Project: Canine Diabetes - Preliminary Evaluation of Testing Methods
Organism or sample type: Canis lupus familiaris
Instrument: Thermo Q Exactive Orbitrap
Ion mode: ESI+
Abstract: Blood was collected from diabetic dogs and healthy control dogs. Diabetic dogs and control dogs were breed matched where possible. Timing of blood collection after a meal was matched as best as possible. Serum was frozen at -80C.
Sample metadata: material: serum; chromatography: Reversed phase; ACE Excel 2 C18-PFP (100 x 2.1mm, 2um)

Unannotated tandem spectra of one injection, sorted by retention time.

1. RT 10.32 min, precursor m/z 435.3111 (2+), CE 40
"Peak m/z","abundance %"
"89.060","100"
"843.175","25"
"447.763","23"
"253.811","21"
"817.680","20"
"161.119","19"
"195.184","19"
"310.699","19"
"798.187","19"
"336.114","19"
"158.678","19"
"211.695","19"
"78.559","18"
"258.828","18"
"175.591","17"

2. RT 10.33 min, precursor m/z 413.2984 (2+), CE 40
"Peak m/z","abundance %"
"89.060","100"
"59.049","85"
"519.196","57"
"132.621","54"
"221.554","49"
"305.199","48"
"108.487","45"
"171.115","39"

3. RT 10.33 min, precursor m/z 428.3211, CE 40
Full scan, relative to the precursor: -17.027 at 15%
"Peak m/z","abundance %"
"55.054","100"
"57.070","88"
"375.720","65"
"367.810","60"
"188.942","53"

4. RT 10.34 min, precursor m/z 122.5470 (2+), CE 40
"Peak m/z","abundance %"
"88.023","100"
"56.965","83"
"79.018","75"
"76.515","40"
"67.510","38"
"97.029","11"
"58.505","9"
"70.013","7"
"99.531","6"
"85.520","6"
"88.525","5"
"90.526","5"
"79.520","3"
"74.976","1"
"77.017","1"
"61.007","1"

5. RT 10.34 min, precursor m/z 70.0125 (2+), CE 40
"Peak m/z","abundance %"
"62.170","100"
"86.552","99"
"113.434","90"

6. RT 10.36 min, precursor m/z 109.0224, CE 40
"Peak m/z","abundance %"
"87.004","100"
"96.009","23"
"86.007","11"
"72.937","5"
"74.998","5"
"77.999","4"
"90.948","3"
"84.003","3"

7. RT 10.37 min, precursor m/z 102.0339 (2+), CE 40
"Peak m/z","abundance %"
"56.965","100"
"60.045","53"
"76.515","50"
"88.023","39"
"67.510","39"
"79.018","22"
"58.505","9"
"61.040","8"
"85.520","7"
"59.061","3"
"97.029","2"
"63.762","2"
"121.715","2"
"68.302","2"
"79.701","1"
"141.986","1"
"54.882","1"
"71.693","1"
"64.635","1"
"66.473","1"

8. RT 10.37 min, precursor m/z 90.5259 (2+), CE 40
"Peak m/z","abundance %"
"56.965","100"
"92.076","38"
"76.515","38"
"67.510","20"
"110.965","19"
"118.195","17"
"95.864","17"
"171.762","16"
"69.765","15"

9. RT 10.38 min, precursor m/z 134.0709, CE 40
"Peak m/z","abundance %"
"99.006","100"
"90.001","58"
"134.071","49"
"100.006","37"
"71.029","30"
"98.007","30"
"119.957","13"
"108.011","12"
"80.034","11"
"89.002","10"
"91.000","9"
"93.070","9"
"65.988","7"
"76.905","7"

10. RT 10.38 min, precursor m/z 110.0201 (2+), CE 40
"Peak m/z","abundance %"
"87.004","100"
"96.009","32"
"113.964","29"
"131.974","21"
"86.506","8"
"88.004","8"
"97.010","6"
"98.512","6"
"72.937","5"
"87.506","5"
"77.998","5"
"90.947","3"
"86.006","3"
"112.967","3"
"85.521","3"
"76.515","3"
"74.998","3"
"106.015","1"
"115.964","1"
"56.965","1"
"95.511","1"
"96.511","1"

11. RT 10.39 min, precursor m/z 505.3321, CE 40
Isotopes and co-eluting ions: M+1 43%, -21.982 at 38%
"Peak m/z","abundance %"
"505.338","100"
"89.098","14"
"68.960","14"
"118.113","11"

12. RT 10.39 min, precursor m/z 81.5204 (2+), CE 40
"Peak m/z","abundance %"
"67.510","100"
"56.965","91"
"54.034","84"
"54.471","70"
"156.666","69"
"120.021","64"
"78.690","64"
"84.797","61"

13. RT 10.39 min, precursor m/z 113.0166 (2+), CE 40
"Peak m/z","abundance %"
"98.007","100"
"89.002","65"
"117.959","30"
"90.001","24"
"99.006","21"
"91.001","11"
"135.970","9"
"89.503","8"
"98.508","8"
"107.013","7"
"95.061","7"
"108.011","7"
"140.708","5"
"102.509","5"
"100.510","5"
"141.262","5"
"61.457","5"
"138.909","5"
"119.999","5"

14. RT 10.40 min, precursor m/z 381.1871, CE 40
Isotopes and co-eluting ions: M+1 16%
"Peak m/z","abundance %"
"62.418","100"
"73.315","85"
"138.100","85"
"64.892","83"
"59.369","82"
"251.790","79"
"60.266","75"

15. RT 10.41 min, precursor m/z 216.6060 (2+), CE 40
"Peak m/z","abundance %"
"151.939","100"
"387.922","82"
"243.454","74"
"66.688","71"
"312.337","67"
"131.722","65"
"284.567","64"
"296.994","62"
"197.433","62"
"166.422","62"
"183.085","61"
"84.677","58"
"225.866","58"
"50.707","51"

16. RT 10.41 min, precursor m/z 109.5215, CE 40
"Peak m/z","abundance %"
"87.004","100"
"96.009","29"
"72.937","6"
"86.006","6"
"77.999","5"
"90.948","3"
"74.998","3"
"84.003","2"

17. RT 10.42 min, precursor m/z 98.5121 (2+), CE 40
"Peak m/z","abundance %"
"57.045","100"
"56.965","43"
"87.004","40"
"72.044","37"
"92.082","27"
"76.515","26"
"113.963","23"
"57.053","21"
"73.932","19"
"56.050","19"
"96.199","17"
"118.675","17"
"123.178","16"
"94.560","16"
"82.872","15"

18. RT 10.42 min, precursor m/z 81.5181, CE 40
"Peak m/z","abundance %"
"54.034","100"
"56.965","97"
"76.515","55"
"58.790","26"

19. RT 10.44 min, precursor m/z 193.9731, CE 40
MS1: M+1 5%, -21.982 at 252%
"Peak m/z","abundance %"
"135.043","100"
"58.065","18"
"102.948","15"
"188.146","13"
"116.031","12"
"68.985","12"
"53.943","11"
"177.156","11"
"124.063","9"

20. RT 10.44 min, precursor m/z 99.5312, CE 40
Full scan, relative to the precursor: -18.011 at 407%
"Peak m/z","abundance %"
"57.045","100"
"83.012","78"
"56.965","75"
"88.004","75"

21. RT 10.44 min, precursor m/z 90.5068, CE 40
"Peak m/z","abundance %"
"56.965","100"
"76.515","49"
"67.510","45"

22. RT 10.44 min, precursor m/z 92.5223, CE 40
"Peak m/z","abundance %"
"78.552","100"
"50.073","89"

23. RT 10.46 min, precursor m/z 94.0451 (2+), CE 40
"Peak m/z","abundance %"
"71.029","100"
"80.034","47"
"59.521","17"
"71.530","14"
"68.526","12"
"82.537","10"
"72.028","8"
"80.535","8"
"100.024","5"
"81.033","5"
"118.035","3"
"62.024","3"
"50.516","3"
"91.542","3"
"89.040","3"
"60.022","2"
"69.027","2"
"83.038","1"

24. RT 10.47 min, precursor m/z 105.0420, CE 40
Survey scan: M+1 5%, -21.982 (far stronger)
"Peak m/z","abundance %"
"60.958","100"
"64.016","64"
"105.045","60"
"58.066","45"
"90.020","40"
"81.014","12"
"70.069","9"

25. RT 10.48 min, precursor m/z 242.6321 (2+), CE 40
"Peak m/z","abundance %"
"231.125","100"
"149.012","88"
"56.965","43"
"222.119","36"
"231.626","33"
"55.055","28"
"167.023","25"
"185.101","24"
"93.020","21"
"67.271","18"

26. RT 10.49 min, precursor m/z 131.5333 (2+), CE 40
"Peak m/z","abundance %"
"97.010","100"
"88.004","57"
"87.004","38"
"98.007","25"
"99.512","21"
"115.964","18"
"76.515","16"
"133.974","16"
"85.520","15"
"106.015","14"
"89.002","13"
"88.023","12"
"108.517","11"
"56.965","9"
"116.972","8"
"96.009","8"
"113.963","6"
"135.970","4"
"77.013","4"
"60.045","4"
"100.510","4"
"117.959","4"
"98.512","4"
"97.512","4"
"87.505","3"
"138.980","3"
"78.999","3"
"86.018","3"

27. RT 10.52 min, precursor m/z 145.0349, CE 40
"Peak m/z","abundance %"
"121.966","100"
"62.929","63"
"122.019","57"
"97.008","15"
"90.020","12"
"84.960","9"
"60.958","9"
"81.014","7"
"100.112","3"
"56.965","3"
"59.061","2"
"78.997","2"
"120.981","2"

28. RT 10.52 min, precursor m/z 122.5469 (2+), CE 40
"Peak m/z","abundance %"
"88.023","100"
"56.965","82"
"79.018","77"
"67.510","39"
"76.515","38"
"58.505","10"
"97.028","9"
"70.013","7"
"99.531","6"
"88.525","5"
"85.521","5"
"90.526","5"
"79.520","4"
"61.008","1"

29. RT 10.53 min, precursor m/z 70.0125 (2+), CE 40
"Peak m/z","abundance %"
"64.456","100"
"57.286","92"
"95.647","90"
"117.685","89"

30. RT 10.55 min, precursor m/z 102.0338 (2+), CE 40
"Peak m/z","abundance %"
"56.965","100"
"76.515","55"
"67.510","50"
"60.045","44"
"88.023","36"
"79.018","28"
"61.040","13"
"85.521","8"
"59.061","8"
"58.505","7"
"97.028","4"
"61.047","2"
"154.579","2"
"77.256","2"
"118.591","2"
"172.162","2"
"56.714","2"
"99.531","2"
"100.103","2"
"150.712","2"
"194.388","2"
"54.706","2"
"51.784","2"
"71.398","2"
"81.811","1"
"70.402","1"
"118.562","1"

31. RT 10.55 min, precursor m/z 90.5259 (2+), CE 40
"Peak m/z","abundance %"
"56.965","100"
"67.510","75"
"76.515","48"
"177.833","47"
"142.964","46"
"69.147","45"
"121.278","44"
"70.730","42"
"60.942","41"
"62.382","41"

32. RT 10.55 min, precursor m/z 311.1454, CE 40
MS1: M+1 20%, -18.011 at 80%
"Peak m/z","abundance %"
"203.161","100"
"138.509","94"
"105.256","92"
"94.532","92"
"215.427","90"
"84.402","80"

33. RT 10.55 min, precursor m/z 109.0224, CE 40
"Peak m/z","abundance %"
"87.004","100"
"96.009","27"
"86.007","9"
"90.948","5"
"74.998","4"
"72.937","4"
"77.999","4"
"84.003","4"
"95.012","2"

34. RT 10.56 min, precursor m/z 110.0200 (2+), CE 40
"Peak m/z","abundance %"
"87.004","100"
"113.963","31"
"96.009","31"
"131.974","19"
"86.505","11"
"98.512","8"
"97.010","8"
"87.505","6"
"88.004","6"
"72.937","5"
"77.999","4"
"86.007","3"
"74.998","3"
"90.947","3"
"85.520","2"
"112.967","2"
"95.511","2"
"115.964","2"
"66.491","1"
"133.974","1"
"84.003","1"
"76.515","1"

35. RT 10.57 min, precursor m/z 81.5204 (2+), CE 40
"Peak m/z","abundance %"
"56.965","100"
"54.034","49"
"67.510","41"
"119.597","35"
"137.220","33"
"101.931","32"
"72.168","28"

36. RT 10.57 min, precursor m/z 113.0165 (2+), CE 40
"Peak m/z","abundance %"
"98.007","100"
"89.002","83"
"99.006","36"
"117.959","28"
"91.001","25"
"118.967","15"
"90.000","14"
"135.970","12"
"100.006","11"
"98.509","11"
"107.012","10"
"100.510","10"
"59.930","8"
"119.957","8"
"67.054","8"
"56.306","7"
"89.503","7"
"92.078","7"
"72.937","6"
"60.958","6"
"85.505","6"
"74.222","6"
"80.290","6"
"79.997","6"
"101.118","6"
"204.208","5"
"98.753","5"

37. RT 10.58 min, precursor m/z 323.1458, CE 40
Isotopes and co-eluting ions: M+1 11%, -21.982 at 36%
"Peak m/z","abundance %"
"263.124","100"
"119.886","98"
"184.203","90"
"50.935","80"

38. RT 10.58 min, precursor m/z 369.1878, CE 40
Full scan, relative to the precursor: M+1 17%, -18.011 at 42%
"Peak m/z","abundance %"
"221.120","100"
"165.128","94"
"124.087","93"
"351.255","90"
"146.878","75"

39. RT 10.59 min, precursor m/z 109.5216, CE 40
"Peak m/z","abundance %"
"87.004","100"
"96.009","24"
"86.006","5"
"77.998","5"
"72.937","5"
"90.948","4"
"74.998","3"
"84.003","3"

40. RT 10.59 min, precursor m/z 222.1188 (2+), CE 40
"Peak m/z","abundance %"
"311.617","100"
"429.653","94"
"278.655","85"
"116.027","82"
"63.405","80"
"88.833","73"

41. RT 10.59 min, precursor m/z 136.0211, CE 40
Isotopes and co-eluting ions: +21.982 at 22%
"Peak m/z","abundance %"
"136.022","100"
"124.055","10"

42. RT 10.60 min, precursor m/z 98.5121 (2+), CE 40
"Peak m/z","abundance %"
"57.045","100"
"56.965","58"
"72.044","52"
"87.004","45"
"57.053","25"
"116.995","15"
"56.050","13"
"58.438","11"
"78.507","11"
"56.660","10"

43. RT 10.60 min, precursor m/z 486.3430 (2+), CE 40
"Peak m/z","abundance %"
"89.060","100"
"672.243","22"
"962.739","22"
"127.289","21"
"861.391","21"
"821.319","20"
"843.840","20"
"77.533","19"
"185.818","19"
"91.640","19"
"116.938","17"
"114.154","17"
"191.636","17"
"219.214","17"
"90.852","16"
"162.486","16"

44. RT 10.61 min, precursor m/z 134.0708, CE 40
"Peak m/z","abundance %"
"99.006","100"
"90.000","46"
"134.071","44"
"100.006","34"
"119.957","28"
"98.007","13"
"89.002","12"
"91.001","8"
"71.029","8"
"61.928","5"

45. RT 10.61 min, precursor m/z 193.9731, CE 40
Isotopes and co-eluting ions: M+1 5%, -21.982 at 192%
"Peak m/z","abundance %"
"135.044","100"
"107.049","18"
"58.065","17"
"125.964","12"

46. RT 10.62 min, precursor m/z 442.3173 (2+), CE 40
"Peak m/z","abundance %"
"89.060","100"
"315.888","78"
"436.614","68"
"477.833","66"
"343.310","65"
"776.727","65"
"61.953","64"
"271.028","60"
"174.984","59"
"98.921","59"
"61.466","58"
"77.432","58"

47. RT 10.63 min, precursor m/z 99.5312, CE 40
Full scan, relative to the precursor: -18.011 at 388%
"Peak m/z","abundance %"
"56.965","100"
"83.013","96"
"55.018","74"
"72.044","69"

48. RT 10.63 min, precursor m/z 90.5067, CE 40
"Peak m/z","abundance %"
"56.965","100"
"67.510","36"
"76.515","20"
"67.344","15"
"88.023","15"
"66.756","14"

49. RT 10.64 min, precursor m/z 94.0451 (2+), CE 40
"Peak m/z","abundance %"
"71.029","100"
"80.034","57"
"59.521","21"
"68.527","13"
"71.530","13"
"82.537","13"
"72.028","8"
"80.535","6"
"100.024","4"
"81.033","4"
"77.532","4"
"118.035","3"
"91.542","3"
"89.040","3"
"62.024","2"
"77.008","2"
"83.038","2"
"69.027","2"
"50.516","2"
"60.022","1"

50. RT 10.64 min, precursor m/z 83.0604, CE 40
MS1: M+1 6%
"Peak m/z","abundance %"
"83.060","100"
"56.050","54"

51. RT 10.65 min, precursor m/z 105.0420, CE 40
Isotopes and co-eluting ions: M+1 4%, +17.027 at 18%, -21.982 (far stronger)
"Peak m/z","abundance %"
"60.958","100"
"105.045","93"
"64.016","56"
"81.014","16"
"90.020","16"
"58.065","13"
"50.056","13"
"64.955","10"
